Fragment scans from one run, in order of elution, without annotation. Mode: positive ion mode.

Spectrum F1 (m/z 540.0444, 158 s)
86.0471, 20;
125.9875, 4;
141.0286, 6;
155.0381, 9;
183.0191, 6;
183.0569, 15;
200.0396, 55;
201.0396, 6;
211.0393, 9;
215.0325, 100;
216.0331, 11;
228.0230, 15;
308.0476, 7;
316.0312, 8;
418.0377, 6;
537.0399, 6

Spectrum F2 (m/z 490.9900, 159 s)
86.0466, 11;
103.9952, 34;
116.0080, 29;
120.0157, 67;
121.0191, 5;
136.0044, 6;
181.0037, 8;
201.0048, 22;
217.0251, 21;
228.9881, 33;
229.0391, 23;
229.9849, 5;
244.0047, 7;
245.0049, 29;
263.0083, 47;
264.0100, 6;
265.0230, 19;
357.9846, 4;
360.0128, 30;
375.9848, 86;
376.9831, 16;
490.9904, 100

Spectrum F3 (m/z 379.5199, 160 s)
83.9955, 20;
101.9979, 51;
118.0222, 100;
120.0162, 35;
143.0426, 64;
169.0102, 13;
169.0465, 11;
171.0247, 49;
183.0193, 19;
194.0228, 9;
199.0067, 29;
217.0243, 83;
226.9892, 60;
229.0029, 37;
245.0057, 72;
246.0078, 11;
247.0072, 10;
268.0321, 54;
316.0075, 11;
326.0101, 16;
344.0109, 81;
345.0119, 13

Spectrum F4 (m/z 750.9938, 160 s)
120.0149, 11;
136.0037, 22;
169.0472, 19;
183.0189, 8;
197.0290, 12;
199.0076, 27;
217.0242, 21;
226.9881, 19;
229.0023, 17;
233.0113, 11;
244.0430, 9;
245.0043, 8;
260.9927, 16;
263.0076, 21;
326.0096, 11;
344.0116, 33;
488.9913, 17;
588.0128, 13;
746.9710, 11;
747.9721, 32;
748.9741, 12;
750.9929, 100

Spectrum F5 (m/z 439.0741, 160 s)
86.0463, 51;
98.0048, 8;
116.0065, 34;
125.9864, 7;
154.0062, 8;
155.0695, 5;
169.0461, 5;
183.0556, 53;
185.0695, 7;
197.0276, 9;
211.0372, 100;
212.0396, 10;
213.0527, 18;
229.0395, 81;
230.0441, 6;
245.0639, 4;
324.0640, 40;
325.0630, 6;
326.0452, 90;
327.0470, 17;
342.0661, 21;
439.0739, 62

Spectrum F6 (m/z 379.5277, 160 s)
83.9972, 28;
102.0001, 63;
118.0250, 100;
120.0182, 33;
141.0312, 18;
143.0457, 65;
169.0137, 14;
169.0491, 14;
171.0284, 54;
183.0221, 19;
199.0110, 33;
217.0282, 95;
218.0324, 12;
226.9935, 68;
229.0067, 36;
245.0107, 88;
246.0138, 14;
268.0369, 61;
326.0143, 23;
342.0196, 11;
344.0182, 87;
345.0215, 14

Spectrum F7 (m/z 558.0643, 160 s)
229.0454, 5;
263.0131, 23;
264.0136, 5;
327.0537, 5;
360.0205, 100;
361.0223, 21

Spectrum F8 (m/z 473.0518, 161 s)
86.0479, 11;
120.0185, 7;
183.0590, 5;
217.0281, 12;
229.0443, 100;
230.0463, 9;
245.0097, 13;
342.0229, 4;
376.0446, 8;
473.0529, 12

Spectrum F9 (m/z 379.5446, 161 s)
84.0001, 23;
86.0521, 13;
102.0041, 63;
118.0303, 94;
120.0235, 42;
143.0505, 55;
169.0219, 12;
169.0579, 14;
171.0357, 51;
183.0331, 12;
194.0365, 11;
199.0216, 34;
217.0383, 100;
218.0428, 11;
227.0037, 68;
229.0175, 47;
245.0208, 63;
247.0243, 12;
268.0483, 52;
316.0244, 10;
326.0318, 26;
344.0335, 69

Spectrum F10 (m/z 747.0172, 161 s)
84.0363, 3;
120.0251, 3;
129.0405, 4;
130.0243, 4;
134.0086, 4;
147.0464, 5;
155.0131, 4;
185.9753, 2;
213.9578, 3;
217.0380, 3;
226.0588, 5;
229.0547, 9;
230.0595, 2;
231.9633, 12;
244.0597, 23;
245.0635, 2;
247.0486, 3;
259.9454, 3;
356.9576, 5;
530.0667, 9;
531.0659, 3;
747.0172, 100

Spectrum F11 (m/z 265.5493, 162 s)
84.0381, 14;
85.0085, 12;
86.0554, 100;
103.0100, 24;
115.0400, 27;
119.9798, 13;
120.0283, 79;
123.0665, 12;
127.0326, 77;
128.0369, 25;
132.0265, 15;
132.0454, 36;
136.0244, 12;
142.0066, 16;
155.0138, 67;
155.0404, 23;
186.0340, 69;
200.0235, 19;
214.0537, 13;
217.0497, 33;
246.0388, 13;
256.0429, 15

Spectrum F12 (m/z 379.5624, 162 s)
84.0039, 30;
86.0570, 57;
102.0085, 32;
116.0200, 20;
118.0353, 100;
120.0290, 57;
143.0594, 80;
153.0015, 20;
171.0421, 35;
172.0474, 17;
183.0412, 35;
198.0432, 19;
199.0311, 25;
212.0182, 26;
217.0456, 78;
229.0271, 49;
229.0631, 51;
245.0391, 47;
268.0635, 38;
316.0344, 20;
326.0457, 36;
344.0510, 97

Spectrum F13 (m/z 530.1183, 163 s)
120.0346, 5;
127.0384, 14;
155.0251, 19;
229.0755, 100;
230.0780, 12;
302.0468, 11;
376.0945, 7;
530.1179, 16

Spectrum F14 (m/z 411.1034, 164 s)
84.0116, 92;
86.0635, 51;
102.0184, 40;
116.0325, 69;
120.0161, 34;
120.0376, 24;
127.0425, 27;
155.0327, 38;
167.0345, 29;
169.0805, 100;
195.0161, 23;
197.0641, 42;
211.0764, 21;
213.0279, 24;
215.0746, 64;
216.0712, 27;
233.0634, 37;
241.0111, 53;
272.0787, 59;
367.1267, 47;
385.1300, 23;
409.0829, 48

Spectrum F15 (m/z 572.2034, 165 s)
86.0667, 10;
98.0300, 10;
116.0372, 20;
120.0452, 28;
126.0196, 9;
169.0879, 33;
187.0576, 8;
195.0633, 8;
197.0756, 46;
198.0796, 9;
217.0775, 32;
229.0965, 8;
230.0558, 8;
245.0665, 16;
279.0976, 16;
294.1107, 8;
360.1047, 10;
376.1286, 29;
377.1332, 7;
473.1599, 100;
474.1602, 28;
572.2028, 73

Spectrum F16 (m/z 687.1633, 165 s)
86.0667, 44;
120.0450, 20;
167.0372, 19;
183.1014, 31;
211.0920, 18;
212.0479, 16;
215.0844, 44;
218.0366, 15;
219.0365, 16;
229.0971, 95;
230.0541, 100;
243.0728, 32;
244.0706, 17;
245.0697, 17;
326.1197, 15;
331.0927, 19;
356.1283, 28;
440.1423, 19;
455.1688, 25;
457.1110, 16;
684.2032, 24;
685.1967, 49

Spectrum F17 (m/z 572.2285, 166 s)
86.0724, 9;
116.0411, 21;
120.0507, 14;
126.0239, 8;
169.0963, 30;
187.0679, 13;
195.0700, 6;
197.0852, 65;
198.0898, 8;
217.0874, 17;
229.1088, 12;
230.0669, 7;
245.0757, 11;
279.1133, 17;
294.1199, 7;
376.1471, 34;
377.1496, 9;
441.1576, 10;
473.1801, 100;
474.1820, 31;
475.1909, 6;
572.2291, 90

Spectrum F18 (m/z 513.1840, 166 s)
86.0711, 24;
101.0437, 7;
116.0404, 12;
120.0503, 10;
126.0226, 9;
132.0675, 9;
148.0256, 10;
171.1104, 24;
181.0576, 8;
195.0696, 7;
199.1003, 22;
215.0910, 15;
217.0874, 20;
227.0585, 7;
229.0696, 7;
229.1044, 46;
245.0639, 100;
342.1127, 17;
343.1137, 7;
344.1077, 11;
472.1985, 8;
486.1657, 9

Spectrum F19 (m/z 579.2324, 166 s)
86.0729, 14;
102.0280, 9;
132.0677, 4;
211.0997, 5;
226.1071, 8;
229.1070, 32;
230.1079, 5;
247.0795, 9;
254.0988, 13;
326.1405, 100;
327.1447, 21;
331.0226, 5;
351.1320, 5;
576.2321, 7

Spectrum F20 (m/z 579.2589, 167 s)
86.0751, 17;
152.0409, 6;
196.0276, 6;
223.1188, 5;
226.1143, 8;
229.1170, 30;
230.1200, 4;
254.1063, 12;
279.0498, 9;
326.1563, 100;
327.1576, 20

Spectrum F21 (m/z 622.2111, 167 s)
86.0758, 36;
116.0461, 13;
120.0555, 21;
127.0628, 12;
136.0485, 11;
147.0484, 10;
186.0941, 12;
201.0892, 100;
202.0911, 9;
229.0822, 34;
229.1194, 26;
230.0737, 10;
245.0827, 12;
279.1258, 18;
284.0763, 8;
326.1562, 8;
344.0909, 78;
345.0895, 8;
360.1342, 16;
429.1696, 15;
457.1570, 27;
622.2065, 9

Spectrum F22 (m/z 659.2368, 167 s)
86.0760, 20;
120.0573, 19;
136.0486, 10;
169.0670, 13;
183.0798, 10;
199.0723, 18;
217.0950, 26;
227.0669, 23;
229.0798, 21;
229.1166, 33;
230.0801, 9;
244.0904, 13;
245.0773, 33;
246.0832, 10;
268.1249, 9;
344.1309, 44;
345.1286, 10;
360.1360, 37;
489.1528, 13;
491.1713, 9;
657.2169, 29;
659.2382, 100

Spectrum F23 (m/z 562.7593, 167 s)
84.0278, 12;
118.0666, 30;
120.0618, 32;
171.1267, 55;
195.0894, 17;
199.0838, 32;
199.1194, 45;
217.1062, 39;
227.0761, 37;
229.0916, 17;
229.1264, 15;
245.0992, 30;
292.1318, 22;
326.1324, 14;
340.6535, 15;
342.1425, 33;
344.1443, 100;
345.1434, 19;
391.1732, 17;
405.1705, 15;
427.2209, 12;
455.2124, 23

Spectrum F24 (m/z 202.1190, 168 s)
86.0806, 70;
132.0798, 100;
134.0797, 10;
155.8194, 5;
156.0779, 5;
156.0988, 5;
156.1222, 19;
183.0475, 8;
183.0735, 5;
184.1139, 11

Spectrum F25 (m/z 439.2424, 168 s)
86.0792, 29;
116.0516, 100;
134.0513, 39;
162.0434, 7;
183.1261, 28;
205.1187, 5;
211.1184, 65;
212.1219, 5;
213.0945, 4;
229.1289, 24;
234.0982, 5;
247.1240, 15;
261.1032, 6;
275.1208, 7;
324.1931, 44;
325.1908, 6;
326.1712, 30;
327.1765, 4;
408.1435, 24;
439.2408, 53

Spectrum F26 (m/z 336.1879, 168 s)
86.0834, 55;
98.0462, 14;
110.0570, 7;
120.0671, 100;
121.0706, 7;
126.0404, 9;
132.0880, 43;
135.0910, 4;
167.1046, 6;
171.1354, 35;
172.1370, 4;
183.1161, 26;
195.0979, 12;
197.1115, 6;
199.1284, 19;
201.1083, 5;
217.1142, 6;
245.1108, 10;
279.1501, 7;
294.1606, 5;
296.1770, 15;
314.1635, 10

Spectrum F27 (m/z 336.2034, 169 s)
86.0872, 51;
98.0527, 9;
103.0450, 8;
110.0629, 7;
120.0732, 100;
121.0758, 7;
126.0474, 15;
132.0952, 43;
167.1138, 7;
171.1418, 35;
183.1229, 29;
195.1070, 19;
197.1229, 6;
199.1363, 19;
200.1396, 6;
201.1142, 7;
212.1304, 6;
217.1302, 14;
245.1222, 10;
296.1859, 18;
297.1930, 6;
314.1756, 5

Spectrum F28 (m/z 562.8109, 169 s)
86.0874, 7;
118.0788, 16;
120.0736, 14;
136.0683, 13;
167.1117, 8;
171.1448, 16;
172.1437, 5;
195.1090, 6;
199.1006, 9;
199.1376, 9;
208.0881, 12;
217.1263, 6;
227.0932, 6;
229.1135, 5;
229.1477, 100;
230.1501, 16;
245.1209, 11;
247.1231, 6;
342.1754, 8;
344.1746, 21;
361.1887, 8;
455.2601, 11

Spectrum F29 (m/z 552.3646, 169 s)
86.0871, 23;
141.0950, 4;
183.1418, 17;
184.1449, 5;
194.1110, 4;
200.1308, 5;
211.1362, 21;
215.1310, 7;
229.1479, 100;
230.1528, 6;
244.1233, 6;
324.2232, 22;
326.2017, 66;
327.2034, 9;
342.2286, 8;
439.2831, 6;
552.3661, 61

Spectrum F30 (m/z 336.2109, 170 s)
84.0733, 12;
86.0897, 54;
87.0932, 9;
98.0516, 7;
110.0666, 8;
115.0847, 7;
120.0755, 100;
121.0787, 11;
126.0534, 16;
129.0978, 12;
132.0962, 28;
171.1458, 24;
183.1332, 20;
195.1132, 12;
196.1141, 7;
199.1452, 15;
201.1188, 22;
202.1313, 7;
217.1311, 23;
244.1694, 9;
294.1820, 10;
296.2029, 10

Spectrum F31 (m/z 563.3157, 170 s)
84.0387, 6;
86.0921, 12;
116.0620, 9;
120.0760, 10;
136.0697, 17;
155.0797, 13;
171.1456, 9;
195.1136, 6;
199.1399, 10;
208.0959, 11;
217.1296, 10;
227.1010, 9;
229.1531, 100;
230.1128, 19;
230.1561, 17;
245.1297, 9;
289.1604, 6;
326.1788, 6;
328.2265, 6;
344.1879, 16;
362.2069, 6;
547.2996, 7

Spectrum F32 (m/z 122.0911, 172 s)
77.0355, 6;
103.0452, 8;
105.0640, 100;
106.0672, 11;
122.0922, 16

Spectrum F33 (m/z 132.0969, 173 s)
86.0894, 100;
90.9408, 10;
104.0042, 6;
105.0635, 10;
116.0620, 16;
132.0959, 34

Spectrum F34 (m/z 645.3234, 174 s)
86.0902, 7;
120.0732, 5;
165.0235, 8;
198.1230, 4;
229.1551, 8;
244.1295, 5;
252.0927, 7;
253.0955, 7;
349.1491, 9;
372.1580, 5;
373.1843, 6;
389.1876, 14;
418.1443, 5;
435.1916, 10;
436.2033, 4;
462.2393, 10;
532.2394, 29;
533.2435, 6;
599.3091, 4;
618.3452, 4;
643.3380, 5;
645.3261, 100

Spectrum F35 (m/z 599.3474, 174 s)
116.0658, 24;
119.0752, 21;
120.0765, 23;
169.1295, 43;
195.0746, 20;
195.1102, 33;
197.1226, 32;
212.0992, 16;
217.1327, 22;
229.1510, 38;
230.1148, 24;
279.1652, 28;
326.2081, 40;
331.1639, 17;
360.1877, 28;
368.1367, 17;
376.2310, 21;
384.1857, 19;
395.2641, 17;
411.7461, 23;
473.2770, 100;
474.2795, 29

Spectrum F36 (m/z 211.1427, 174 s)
84.9518, 3;
86.0891, 16;
98.0395, 7;
98.0531, 7;
114.0844, 2;
125.9850, 2;
127.0827, 8;
128.0649, 5;
140.1393, 2;
154.0725, 4;
183.1504, 8;
185.2116, 2;
193.1516, 2;
211.1409, 100

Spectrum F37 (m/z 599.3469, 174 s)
86.0910, 40;
116.0657, 34;
178.0814, 21;
184.0721, 25;
212.0965, 23;
213.0854, 18;
217.1297, 21;
224.0879, 23;
229.1548, 45;
230.1141, 40;
326.2067, 20;
331.1724, 16;
354.1408, 16;
360.1884, 31;
395.2603, 19;
411.7391, 39;
473.2757, 100;
474.2698, 41;
527.2737, 19;
581.2904, 37;
582.2957, 23;
597.2676, 23

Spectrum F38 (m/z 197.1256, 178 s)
93.0645, 4;
110.0620, 3;
120.0763, 10;
124.1047, 3;
124.1241, 6;
141.1401, 4;
154.0683, 23;
165.1359, 2;
169.1334, 16;
185.0560, 4;
195.0889, 4;
197.1247, 100

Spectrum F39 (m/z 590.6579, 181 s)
86.0880, 40;
87.0464, 19;
141.0975, 16;
151.0479, 17;
155.1136, 30;
163.0491, 18;
183.1119, 17;
183.1470, 24;
200.1369, 100;
219.1133, 12;
228.1331, 23;
229.1501, 19;
236.1413, 16;
310.1259, 13;
326.2037, 86;
327.2061, 20;
451.2540, 12;
483.2578, 18;
514.9497, 71;
515.2834, 61;
515.6062, 22;
587.7162, 13

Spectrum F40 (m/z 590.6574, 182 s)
86.0885, 83;
120.0755, 51;
141.0977, 36;
151.0447, 36;
155.1149, 52;
183.1133, 23;
200.1351, 100;
228.1335, 22;
229.1460, 22;
238.0448, 22;
242.1097, 26;
263.1371, 26;
264.0861, 24;
266.1351, 22;
301.0842, 21;
326.2044, 73;
362.1828, 21;
374.6803, 23;
514.9332, 43;
515.2842, 37;
516.9538, 27;
586.0984, 23

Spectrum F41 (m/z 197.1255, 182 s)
86.0886, 17;
96.0738, 9;
98.0541, 6;
108.0358, 8;
115.9535, 5;
124.1033, 16;
137.0108, 7;
148.0444, 7;
154.0662, 10;
154.9379, 7;
155.0858, 7;
161.0920, 6;
169.1269, 17;
180.0962, 6;
195.1083, 4;
197.1275, 100

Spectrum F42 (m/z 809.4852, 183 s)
86.0894, 6;
120.0751, 17;
126.0482, 11;
169.1301, 6;
183.1465, 20;
195.1113, 15;
211.1429, 9;
212.1461, 8;
217.1322, 8;
245.1295, 8;
308.1949, 9;
342.1811, 7;
360.1927, 6;
376.2243, 14;
409.2376, 8;
473.2759, 100;
474.2798, 41;
475.2809, 5;
572.3527, 18;
620.3495, 5;
621.8832, 8;
751.4560, 7

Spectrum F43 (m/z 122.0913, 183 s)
79.0487, 12;
80.0405, 6;
103.0468, 8;
105.0639, 100;
106.0670, 9;
122.0902, 17

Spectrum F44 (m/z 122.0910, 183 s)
79.0513, 14;
103.0467, 8;
105.0639, 100;
106.0643, 13;
108.9511, 4;
113.9582, 5;
122.0923, 23

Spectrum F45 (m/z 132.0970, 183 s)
85.0780, 5;
86.0891, 100;
116.0631, 12;
132.0977, 26

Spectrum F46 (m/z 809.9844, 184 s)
120.0748, 18;
169.1286, 6;
183.1475, 13;
195.1088, 6;
211.1360, 13;
212.1063, 6;
217.1311, 22;
245.1221, 5;
279.1693, 11;
280.1700, 7;
308.2002, 11;
342.1810, 8;
376.2211, 15;
409.2497, 12;
473.2746, 100;
474.2801, 28;
475.2843, 7;
522.3199, 6;
573.3475, 12;
610.3575, 6;
622.3892, 7;
638.3455, 8

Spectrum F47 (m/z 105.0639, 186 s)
79.0466, 16;
103.0099, 3;
103.0495, 16;
105.0634, 100

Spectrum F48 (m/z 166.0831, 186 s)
84.9507, 16;
116.0133, 7;
118.0383, 6;
120.0745, 100;
121.0791, 8;
122.0802, 5;
131.0448, 7;
139.1118, 8;
149.0148, 4;
149.0556, 5;
166.0835, 24

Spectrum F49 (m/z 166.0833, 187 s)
74.9722, 7;
84.9538, 21;
91.0449, 4;
102.9674, 8;
107.0483, 10;
120.0759, 100;
121.0818, 12;
125.0850, 4;
125.9804, 5;
138.0890, 5;
139.1180, 14;
140.0460, 9;
142.0774, 5;
143.9926, 7;
147.0785, 5;
149.0417, 5;
149.0840, 5;
154.0544, 7;
162.0008, 6;
166.0844, 28

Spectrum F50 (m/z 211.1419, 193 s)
83.0171, 3;
86.0748, 3;
86.0912, 13;
98.0546, 15;
105.0242, 5;
113.0670, 3;
114.0812, 3;
120.9758, 4;
140.0662, 5;
141.0279, 4;
154.0709, 8;
154.1372, 3;
155.0683, 3;
161.9998, 3;
176.8886, 4;
183.1372, 3;
183.1561, 7;
195.0676, 3;
196.1315, 4;
197.1186, 5;
205.9379, 3;
211.1416, 100

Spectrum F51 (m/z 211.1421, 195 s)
86.0895, 17;
93.0258, 2;
98.0523, 2;
100.9841, 2;
115.0871, 2;
121.0617, 2;
126.0756, 1;
133.0349, 2;
138.1232, 5;
149.0349, 1;
154.0681, 3;
156.0611, 2;
162.0051, 2;
167.0215, 2;
167.1140, 2;
169.0880, 2;
170.0209, 4;
183.1481, 9;
188.0508, 2;
189.0744, 3;
201.0770, 2;
211.1411, 100

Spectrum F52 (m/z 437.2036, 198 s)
114.0529, 10;
116.0685, 10;
136.0715, 100;
137.0777, 19;
175.0976, 10;
176.0606, 9;
184.9930, 15;
203.0779, 29;
203.1015, 81;
207.1103, 10;
234.0837, 10;
235.1072, 12;
245.0806, 15;
282.0851, 14;
291.0031, 9;
324.2253, 10;
325.0166, 10;
335.1219, 10;
357.0949, 14;
372.1114, 10;
374.2024, 12;
425.1212, 11

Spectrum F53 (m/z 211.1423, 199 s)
84.9654, 4;
86.0921, 15;
87.0948, 5;
93.0398, 3;
98.0546, 15;
105.0224, 5;
113.0540, 3;
114.0505, 3;
114.0864, 4;
136.0705, 3;
138.1224, 4;
151.0348, 4;
153.0615, 5;
154.0681, 3;
167.1233, 6;
169.0727, 5;
179.0018, 5;
183.1465, 18;
185.1627, 5;
188.9726, 4;
194.1046, 6;
211.1407, 100

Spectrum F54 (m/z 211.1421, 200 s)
86.0901, 12;
98.0558, 5;
129.0892, 2;
138.1213, 2;
154.0638, 9;
160.0169, 2;
167.0189, 2;
167.1592, 4;
168.0620, 4;
174.0045, 3;
183.1438, 11;
211.1428, 100

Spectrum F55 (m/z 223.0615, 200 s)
84.0398, 22;
86.0848, 23;
104.0401, 23;
113.0273, 23;
137.0027, 15;
141.9536, 16;
149.0346, 10;
151.0177, 15;
153.9559, 20;
157.9654, 19;
164.9764, 12;
177.9819, 25;
188.0184, 15;
188.0564, 25;
190.9975, 15;
196.9710, 12;
197.0592, 30;
208.0268, 15;
209.0090, 63;
214.9851, 24;
223.0591, 100

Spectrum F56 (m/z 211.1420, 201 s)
86.0683, 4;
86.0888, 18;
87.0939, 3;
91.9467, 4;
98.0537, 13;
99.0527, 3;
114.0841, 6;
127.0852, 4;
138.1240, 14;
149.8642, 2;
149.9345, 6;
153.0602, 3;
154.0651, 12;
155.0764, 3;
169.0814, 4;
183.1421, 3;
184.1455, 2;
185.1052, 4;
194.0745, 3;
194.1319, 5;
201.9490, 3;
211.1424, 100

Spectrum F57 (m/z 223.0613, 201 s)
120.0724, 16;
126.9612, 12;
160.9558, 13;
164.1020, 9;
167.0290, 16;
173.9653, 11;
179.0297, 15;
179.1410, 16;
182.0963, 12;
191.0020, 16;
191.9977, 10;
194.1170, 17;
196.9736, 32;
197.9747, 10;
200.9651, 10;
202.8595, 8;
203.0813, 23;
207.0277, 32;
208.9863, 25;
209.0088, 22;
213.2107, 10;
223.0601, 100

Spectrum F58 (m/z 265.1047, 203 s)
84.0370, 14;
88.0335, 9;
110.0680, 13;
116.0655, 16;
120.0770, 5;
141.0617, 10;
167.0762, 7;
176.0204, 8;
182.1056, 10;
184.0166, 10;
190.1296, 8;
193.0767, 11;
197.0684, 7;
213.9778, 9;
218.0324, 9;
223.0080, 11;
223.1490, 16;
225.0561, 14;
227.1290, 7;
265.1046, 100

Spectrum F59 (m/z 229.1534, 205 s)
85.0924, 13;
122.0766, 9;
136.9209, 9;
175.1344, 12;
182.1042, 12;
193.1592, 20;
201.0132, 9;
210.0947, 17;
211.1047, 15;
211.1621, 16;
212.1141, 19;
217.0399, 8;
229.1526, 100

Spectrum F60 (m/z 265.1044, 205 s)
84.0367, 34;
86.0898, 27;
97.0930, 11;
105.0266, 11;
106.0432, 7;
110.0676, 40;
114.0864, 10;
141.0615, 30;
198.9872, 7;
227.1131, 39;
228.1192, 14;
263.1458, 8;
265.1059, 100

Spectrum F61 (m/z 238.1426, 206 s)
95.0807, 6;
106.0571, 12;
115.0791, 8;
119.0773, 6;
130.0842, 7;
130.9964, 11;
134.0434, 7;
136.1065, 29;
137.0539, 7;
137.0867, 6;
144.0533, 8;
146.0587, 7;
148.0800, 21;
162.0859, 7;
178.1189, 78;
179.1197, 12;
192.0575, 5;
209.0748, 6;
238.1400, 100

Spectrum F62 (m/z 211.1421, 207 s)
84.0789, 4;
85.0598, 4;
86.0870, 18;
108.0332, 2;
111.0391, 5;
114.0850, 4;
125.9735, 3;
126.0674, 4;
154.0714, 8;
155.0718, 4;
155.0936, 3;
156.9828, 4;
167.1113, 4;
169.1177, 4;
183.1510, 10;
211.1412, 100

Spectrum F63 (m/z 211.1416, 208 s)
74.9230, 3;
82.0427, 3;
86.0891, 21;
95.0665, 2;
98.0526, 2;
114.0848, 5;
115.9954, 4;
138.1201, 3;
141.0980, 3;
149.0518, 5;
151.1408, 3;
153.0634, 2;
154.0706, 3;
183.1264, 2;
183.1479, 8;
184.9441, 4;
185.1606, 3;
187.0347, 3;
188.0299, 2;
194.9617, 3;
199.0505, 2;
211.1439, 100

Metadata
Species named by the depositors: Homo sapiens
Mass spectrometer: maXis
Setting: aerobic
Extract: SPE, 100% methanol elution
Method: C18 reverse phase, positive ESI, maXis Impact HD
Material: culture supernatant
Medium: tryptic soy broth
Strain: Staphylococcus epidermidis M23864:W2
Project: HMP cultures full set
